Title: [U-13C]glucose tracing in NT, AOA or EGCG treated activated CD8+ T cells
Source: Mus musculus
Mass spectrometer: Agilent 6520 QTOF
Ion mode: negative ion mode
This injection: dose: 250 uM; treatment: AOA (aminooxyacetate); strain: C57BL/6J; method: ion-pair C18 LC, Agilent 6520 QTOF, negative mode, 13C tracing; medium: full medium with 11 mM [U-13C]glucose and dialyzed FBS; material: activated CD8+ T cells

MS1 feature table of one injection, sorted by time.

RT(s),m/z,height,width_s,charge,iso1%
433,352.056,3.6e3,12,-,-
433,475.145,2.0e3,2,-,-
433,615.178,1.5e3,2,-,-
433,495.087,2.7e3,3,1,14
433,861.221,1.3e3,2,1,24
434,313.134,2.4e3,3,-,-
434,700.137,1.2e3,3,1,21
434,234.028,4.2e3,12,-,-
434,594.195,3.2e3,3,1,25
434,420.156,1.7e3,5,1,28
434,535.121,1.5e3,4,-,-
434,220.032,4.6e3,5,-,-
434,829.231,1.4e3,2,1,27
434,777.261,1.3e3,3,-,-
435,646.166,2.7e3,3,1,25
435,169.045,2.6e3,4,-,-
435,296.051,2.1e3,4,-,-
435,531.088,1.8e3,4,1,21
435,616.176,1.4e3,4,-,-
435,378.008,1.1e3,3,-,-
435,501.099,1.5e3,4,-,-
435,348.022,1.3e3,5,-,-
436,583.055,1.7e3,5,-,-
436,317.055,1.1e3,4,-,-
436,248.967,3.0e3,7,-,-
436,134.037,1.1e3,11,-,-
437,399.993,1.3e3,6,-,-
437,260.087,1.4e3,3,-,-
438,154.927,1.7e3,6,-,-
439,239.033,2.9e3,7,-,-
439,114.992,1.2e3,9,-,-
439,216.926,2.3e3,6,-,-
439,232.943,1.2e3,6,-,-
439,102.956,1.7e3,8,-,-
440,467.139,1.2e3,3,-,-
440,229.069,1.9e3,3,-,-
440,134.865,1.5e3,18,-,-
440,132.867,1.3e3,6,-,-
440,455.099,1.3e3,3,-,-
440,399.153,1.3e3,6,-,-
441,391.120,1.3e3,4,-,-
441,389.124,3.1e3,4,-,-
441,193.062,2.4e3,2,-,-
441,133.029,1.2e3,3,-,-
441,391.125,1.2e3,4,-,-
441,221.052,3.7e3,3,-,-
441,387.114,2.2e3,5,-,-
441,146.045,1.6e3,5,-,-
442,439.083,2.9e3,4,-,-
442,197.969,2.0e3,12,-,-
442,357.946,1.5e3,3,-,-
442,223.050,1.2e3,4,-,-
442,323.077,4.5e3,4,-,-
442,276.084,1.5e3,3,-,-
442,400.991,3.1e3,4,-,-
442,306.073,2.3e3,11,-,-
442,278.037,1.5e3,4,-,-
442,359.120,1.3e3,1,-,-
442,132.030,4.0e3,5,-,-
442,193.025,2.9e3,4,-,-
442,422.978,1.9e3,3,-,-
442,219.978,2.4e3,4,-,-
442,444.031,2.3e3,3,-,-
442,466.013,1.4e3,3,-,-
442,195.032,1.3e3,4,-,-
442,308.082,1.2e3,2,-,-
443,579.207,2.6e3,2,1,29
443,591.247,2.1e3,2,-,-
443,191.019,4.3e3,4,1,20
443,582.024,1.7e3,5,-,-
443,625.065,1.9e3,4,1,26
443,560.043,2.0e3,5,1,28
443,653.222,1.2e3,2,-,-
444,296.056,2.0e3,4,-,-
444,354.061,2.0e3,5,1,26
444,297.059,1.7e3,4,-,-
444,419.023,4.3e3,6,1,17
444,598.137,2.1e3,3,-,-
444,784.120,1.6e3,3,-,-
444,921.195,1.3e3,2,1,53
444,664.125,1.5e3,3,-,-
445,357.028,1.7e3,5,-,-
445,288.084,2.4e3,6,-,-
446,69.069,1.2e3,5,-,-
447,494.167,3.1e3,7,-,-
449,308.077,1.6e3,5,-,-
450,229.089,1.2e3,3,-,-
451,229.092,1.2e3,4,-,-
452,391.123,4.2e3,6,-,-
452,399.153,2.9e3,3,-,-
452,353.148,2.1e3,5,-,-
452,388.123,1.6e3,8,-,-
454,335.134,1.1e3,5,-,-
454,180.974,1.2e3,14,-,-
455,346.056,2.0e3,7,1,24
455,313.133,1.6e3,2,-,-
455,216.926,1.7e3,10,-,-
455,307.114,2.8e3,2,-,-
456,329.076,4.3e3,3,1,16
457,154.927,1.5e3,19,-,-
